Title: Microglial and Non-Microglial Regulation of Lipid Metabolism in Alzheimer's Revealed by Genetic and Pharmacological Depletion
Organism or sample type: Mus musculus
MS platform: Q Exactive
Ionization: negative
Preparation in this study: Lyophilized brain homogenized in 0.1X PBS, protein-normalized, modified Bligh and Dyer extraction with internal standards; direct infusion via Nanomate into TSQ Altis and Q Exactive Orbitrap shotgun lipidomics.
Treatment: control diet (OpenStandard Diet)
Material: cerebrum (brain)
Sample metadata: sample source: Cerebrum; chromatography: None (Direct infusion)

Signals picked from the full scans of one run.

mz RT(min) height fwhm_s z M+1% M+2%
968.940 0.85 4.9e4 37 - - -
741.379 0.85 3.9e4 27 - - -
863.654 0.85 3.6e4 4 - - -
728.376 0.85 3.6e4 16 - - -
962.970 0.85 3.1e4 45 - - -
786.390 0.85 3.0e4 18 - - -
650.401 0.85 5.2e4 36 - - -
725.490 0.85 5.1e4 24 - - -
887.607 0.85 5.1e4 36 - - -
656.443 0.85 4.3e4 35 - - -
744.433 0.85 3.7e4 28 - - -
842.525 0.85 2.5e4 13 - - -
558.953 0.86 4.5e4 6 - - -
598.495 0.86 4.3e4 46 - - -
762.999 0.86 3.3e4 13 - - -
780.948 0.86 3.2e4 3 - - -
842.545 0.86 2.7e4 6 - - -
691.525 0.87 4.7e4 36 - - -
892.615 0.87 3.7e4 7 - - -
734.970 0.87 3.6e4 4 - - -
630.958 0.87 2.6e4 7 - - -
741.939 0.88 3.8e4 10 - - -
868.560 0.88 3.7e4 16 - - -
587.369 0.88 2.6e4 5 - - -
736.438 0.89 4.7e4 4 - - -
709.560 0.89 2.5e4 3 - - -
734.469 0.89 2.5e4 5 - - -
751.502 0.90 4.6e4 21 - - -
726.438 0.90 3.6e4 6 - - -
759.476 0.90 3.1e4 3 2 122 -
740.939 0.91 3.0e4 9 - - -
723.476 0.92 5.1e4 20 - - -
973.834 0.92 3.2e4 15 - - -
944.802 0.92 3.1e4 11 - - -
572.349 0.92 2.1e4 2 - - -
691.942 0.92 3.3e4 6 - - -
785.487 0.92 2.8e4 5 - - -
713.993 0.94 3.6e4 9 - - -
988.840 0.96 4.7e4 45 - - -
617.354 0.96 3.6e4 12 - - -
724.447 0.96 3.4e4 7 - - -
724.430 0.96 3.3e4 7 - - -
948.858 0.96 2.8e4 4 - - -
626.444 0.96 2.6e4 6 - - -
678.906 0.96 2.5e4 5 - - -
874.604 0.96 2.4e4 4 - - -
784.985 0.97 5.7e4 5 - - -
892.484 0.97 5.2e4 7 - - -
797.546 0.97 4.7e4 5 - - -
853.843 0.97 4.7e4 23 - - -
868.947 0.97 4.3e4 8 - - -
723.977 0.97 4.1e4 25 - - -
982.861 0.97 4.1e4 7 - - -
817.532 0.97 4.1e4 7 - - -
855.498 0.97 3.9e4 10 - - -
671.463 0.97 3.7e4 8 - - -
602.507 0.97 3.5e4 6 - - -
927.933 0.97 3.4e4 10 - - -
850.927 0.97 3.2e4 9 - - -
913.578 0.97 3.2e4 7 - - -
841.499 0.97 3.1e4 3 - - -
726.959 0.97 3.1e4 23 - - -
659.383 0.97 3.1e4 7 - - -
717.524 0.97 3.1e4 5 - - -
740.383 0.97 3.1e4 6 - - -
861.638 0.97 3.1e4 6 - - -
842.948 0.97 3.0e4 7 - - -
588.678 0.97 2.9e4 5 - - -
841.927 0.97 2.8e4 7 - - -
581.512 0.97 2.7e4 7 - - -
673.552 0.97 2.7e4 8 - - -
565.517 0.97 2.6e4 5 - - -
670.957 0.97 2.5e4 9 - - -
836.941 0.98 5.4e4 6 - - -
793.435 0.98 3.8e4 13 - - -
759.475 0.98 3.7e4 4 - - -
695.461 0.98 3.6e4 4 - - -
776.435 0.98 3.6e4 8 - - -
770.503 0.98 3.5e4 36 - - -
712.438 0.98 3.5e4 25 - - -
734.969 0.98 3.2e4 5 - - -
843.431 0.98 3.2e4 4 - - -
588.304 0.98 2.5e4 5 - - -
861.592 0.99 3.1e4 5 - - -
971.939 0.99 2.8e4 4 - - -
629.352 0.99 2.7e4 5 - - -
776.556 0.99 5.2e4 5 - - -
823.578 0.99 4.9e4 5 - - -
844.944 0.99 4.5e4 31 - - -
920.940 0.99 2.8e4 5 - - -
880.504 0.99 2.7e4 6 - - -
581.273 0.99 2.6e4 9 - - -
854.589 0.99 2.6e4 5 - - -
771.528 0.99 2.2e4 4 - - -
796.510 1.00 5.5e4 36 - - -
820.560 1.00 4.0e4 36 - - -
730.545 1.00 3.9e4 12 - - -
560.588 1.00 3.7e4 3 - - -
745.555 1.00 3.6e4 9 - - -
823.529 1.00 3.4e4 8 - - -
720.401 1.00 3.3e4 4 - - -
576.969 1.00 3.3e4 3 - - -
735.399 1.00 3.0e4 4 - - -
863.654 1.00 3.0e4 13 - - -
743.540 1.00 3.0e4 19 - - -
861.941 1.00 2.9e4 6 - - -
858.468 1.00 2.8e4 7 - - -
876.584 1.00 2.8e4 4 - - -
936.838 1.00 2.7e4 6 - - -
996.971 1.00 2.5e4 5 - - -
704.958 1.00 2.5e4 4 - - -
860.542 1.00 2.5e4 5 - - -
661.427 1.00 2.4e4 4 - - -
600.704 1.00 2.3e4 5 - - -
934.939 1.01 4.4e4 16 - - -
954.838 1.01 3.7e4 8 - - -
624.971 1.01 3.6e4 9 - - -
859.930 1.01 2.4e4 5 - - -
872.839 1.05 1.3e4 4 - - -
814.594 1.05 1.9e4 2 - - -
671.463 1.05 1.8e4 6 - - -
658.442 1.05 1.7e4 4 - - -
698.490 1.05 1.4e4 5 - - -
890.949 1.05 1.4e4 6 - - -
578.649 1.07 1.3e4 8 - - -
781.518 1.10 1.5e4 5 - - -
948.858 1.10 1.1e4 3 - - -
747.476 1.11 3.8e4 2 - - -
691.500 1.11 1.7e4 5 - - -
774.961 1.12 1.4e4 5 - - -
812.536 1.15 5.9e4 12 - - -
713.492 1.15 3.0e4 4 - - -
991.913 1.15 2.8e4 3 - - -
723.455 1.15 2.7e4 5 - - -
650.940 1.15 2.3e4 2 - - -
740.382 1.15 2.1e4 9 - - -
712.438 1.15 2.0e4 12 - - -
581.273 1.15 1.8e4 5 - - -
776.957 1.15 1.7e4 4 - - -
689.459 1.15 1.5e4 3 - - -
591.949 1.15 1.4e4 5 - - -
891.922 1.16 1.6e4 5 - - -
762.999 1.17 2.3e4 6 - - -
824.958 1.17 1.2e4 5 - - -
601.359 1.17 1.1e4 4 - - -
792.952 1.19 1.9e4 9 - - -
919.835 1.19 1.6e4 2 - - -
691.943 1.19 1.8e4 5 - - -
740.940 1.19 1.6e4 3 - - -
940.826 1.19 1.6e4 4 - - -
623.465 1.19 1.6e4 9 - - -
751.000 1.20 5.3e4 7 2 56 -
772.985 1.20 3.9e4 5 2 114 -
788.524 1.20 3.7e4 5 - - -
723.978 1.20 3.5e4 8 - - -
826.550 1.20 3.0e4 8 - - -
892.484 1.20 2.7e4 8 - - -
834.484 1.20 2.6e4 9 1 77 -
601.514 1.20 2.3e4 12 - - -
861.591 1.20 2.2e4 9 - - -
573.289 1.20 2.1e4 3 - - -
609.286 1.20 2.0e4 6 - - -
602.507 1.20 1.9e4 7 - - -
656.444 1.20 1.8e4 13 - - -
768.543 1.20 1.6e4 3 - - -
859.930 1.20 1.6e4 3 - - -
700.937 1.21 1.6e4 5 - - -
724.985 1.22 4.8e4 7 - - -
727.507 1.22 4.7e4 9 - - -
769.500 1.22 4.6e4 7 - - -
815.561 1.22 4.4e4 6 - - -
620.416 1.22 4.4e4 9 - - -
861.546 1.22 3.8e4 6 - - -
754.572 1.22 3.4e4 10 - - -
716.521 1.22 3.2e4 7 1 47 -
962.970 1.22 2.9e4 10 - - -
678.402 1.22 2.9e4 16 - - -
717.938 1.22 2.6e4 5 - - -
841.499 1.22 1.8e4 6 - - -
765.308 1.22 1.7e4 8 - - -
795.570 1.22 1.7e4 5 - - -
790.956 1.22 1.7e4 4 - - -
728.557 1.23 5.3e4 10 - - -
846.525 1.23 4.5e4 4 - - -
803.561 1.23 4.1e4 6 - - -
726.959 1.23 3.5e4 6 - - -
996.971 1.23 2.8e4 6 - - -
590.675 1.23 2.7e4 10 - - -
608.736 1.23 2.7e4 10 - - -
854.589 1.23 2.7e4 3 - - -
737.590 1.23 2.5e4 9 - - -
861.637 1.23 2.5e4 4 - - -
779.576 1.23 2.3e4 9 - - -
861.942 1.23 2.2e4 5 - - -
561.216 1.23 2.1e4 9 - - -
818.579 1.23 2.1e4 5 - - -
744.433 1.23 2.1e4 6 - - -
896.978 1.23 2.0e4 8 - - -
741.940 1.23 2.0e4 16 - - -
820.947 1.23 1.8e4 5 - - -
